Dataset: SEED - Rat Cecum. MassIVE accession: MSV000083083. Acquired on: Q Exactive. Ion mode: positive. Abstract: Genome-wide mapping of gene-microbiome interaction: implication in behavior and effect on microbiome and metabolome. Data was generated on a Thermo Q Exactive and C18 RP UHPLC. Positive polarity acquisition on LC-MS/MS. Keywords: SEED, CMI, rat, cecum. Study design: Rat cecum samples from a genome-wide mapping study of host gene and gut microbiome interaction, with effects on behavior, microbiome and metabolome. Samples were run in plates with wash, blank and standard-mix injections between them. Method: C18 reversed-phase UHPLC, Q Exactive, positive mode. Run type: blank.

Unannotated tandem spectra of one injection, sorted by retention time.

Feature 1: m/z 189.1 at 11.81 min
Mz: [106.1, 106.9, 107.1, 108.1, 108.1, 121.1, 122.1, 123.1, 123.1, 131.1, 132.1, 132.1, 146.1, 147.1, 147.1, 148.1, 148.1, 149.1, 149.1, 149.1, 149.1, 149.1, 150.1, 161.1, 161.1, 162.1, 171.1, 172.1, 172.1, 173.1, 173.1, 174.1, 175.1, 189.1, 189.1, 189.1]
intensity: [70, 266, 529, 232, 90, 83, 59, 79, 66, 113, 194, 76, 56, 79, 561, 1499, 89, 395, 638, 90, 265, 74, 103, 85, 92, 288, 234, 2678, 80, 456, 154, 58, 66, 197, 9999, 2337]

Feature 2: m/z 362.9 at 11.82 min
Mz: [91.0, 159.0, 227.0]
intensity: [9999, 5063, 1002]

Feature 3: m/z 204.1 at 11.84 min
Mz: [72.9, 90.9, 112.0, 113.0, 114.0, 121.1, 122.1, 131.0, 132.0, 146.1, 155.0, 162.1, 163.1, 163.1, 186.1, 187.1, 187.1, 204.1, 204.1, 204.2]
intensity: [710, 174, 172, 958, 9999, 177, 1346, 309, 3955, 271, 934, 581, 567, 107, 220, 573, 184, 3623, 1600, 1385]

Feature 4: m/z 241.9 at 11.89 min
Mz: [57.1, 71.1, 72.9, 79.8, 146.8, 171.9, 190.9, 206.9, 208.9, 213.9, 218.9, 224.9, 231.9, 233.3, 236.9, 242.1, 242.2, 242.2]
intensity: [917, 574, 914, 506, 569, 529, 854, 866, 9999, 611, 2311, 1000, 5151, 603, 5297, 850, 720, 1147]

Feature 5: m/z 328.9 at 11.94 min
Mz: [190.9, 197.9, 208.9, 218.9, 225.9, 226.9, 236.9, 246.9, 254.9, 263.9, 264.9, 265.9, 281.9, 282.9, 283.9, 287.9]
intensity: [388, 111, 3994, 149, 103, 4138, 2617, 522, 1694, 466, 9999, 509, 151, 4060, 167, 376]

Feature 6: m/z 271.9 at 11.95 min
Mz: [55.2, 63.8, 73.4, 80.7, 85.0, 100.8, 103.0, 119.9, 141.3, 143.8, 153.2, 158.4, 164.9, 174.9, 192.9, 202.9, 203.1, 208.9, 208.9, 210.9, 215.9, 218.9, 220.9, 224.9, 230.9, 231.9, 237.9, 238.9, 248.9, 248.9, 249.9, 266.9]
intensity: [203, 208, 234, 229, 8383, 240, 918, 224, 228, 203, 226, 239, 356, 5512, 9999, 449, 236, 1166, 344, 3823, 247, 238, 3386, 260, 1564, 275, 275, 1616, 724, 7118, 390, 2824]

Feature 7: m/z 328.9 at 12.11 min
Mz: [71.5, 79.3, 87.3, 98.5, 127.0, 153.9, 154.7, 162.1, 182.3, 183.8, 207.9, 208.9, 226.9, 227.2, 236.9, 237.9, 241.3, 246.9, 254.9, 264.9, 265.9, 282.9, 305.9]
intensity: [131, 172, 164, 162, 145, 158, 157, 170, 155, 156, 205, 3628, 4838, 157, 2439, 194, 175, 796, 2351, 9999, 288, 3901, 209]

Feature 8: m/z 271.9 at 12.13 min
Mz: [51.8, 53.6, 55.3, 56.2, 66.0, 85.0, 90.5, 103.0, 111.0, 112.0, 121.0, 163.1, 174.9, 192.9, 206.9, 208.9, 210.9, 220.9, 230.9, 238.9, 248.9, 248.9, 249.9, 266.9]
intensity: [320, 350, 318, 412, 318, 9438, 459, 731, 406, 395, 405, 388, 5649, 9999, 464, 801, 2549, 2739, 984, 1676, 660, 6708, 834, 3254]

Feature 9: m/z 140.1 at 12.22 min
Mz: [56.9, 57.0, 57.9, 67.9, 72.9, 74.1, 75.1, 80.9, 90.9, 98.0, 99.0, 99.0, 99.0, 114.0, 114.1, 117.0, 117.0, 118.0, 118.9, 120.0, 127.0, 129.0, 132.0, 132.0, 140.0, 140.1]
intensity: [197, 2035, 1226, 577, 650, 6830, 172, 406, 265, 75, 99, 614, 184, 527, 618, 992, 6489, 71, 162, 159, 174, 193, 71, 219, 858, 9999]

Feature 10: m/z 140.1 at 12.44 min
Mz: [51.9, 57.0, 57.9, 67.9, 72.9, 74.1, 75.1, 80.9, 83.9, 99.0, 99.0, 99.0, 114.0, 114.1, 117.0, 117.0, 118.0, 118.9, 120.0, 127.0, 129.0, 140.0, 140.1]
intensity: [90, 701, 781, 921, 100, 6977, 303, 932, 105, 415, 351, 96, 105, 602, 4555, 2998, 271, 111, 139, 70, 133, 2356, 9999]

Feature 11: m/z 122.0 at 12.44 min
Mz: [58.9, 61.0, 62.9, 79.0, 80.9, 85.0, 97.0, 99.0, 99.1, 103.0, 104.0, 104.0, 117.0, 119.2, 122.0, 122.0, 122.1]
intensity: [95, 142, 394, 504, 99, 1106, 2473, 395, 98, 159, 125, 246, 167, 105, 701, 9999, 614]
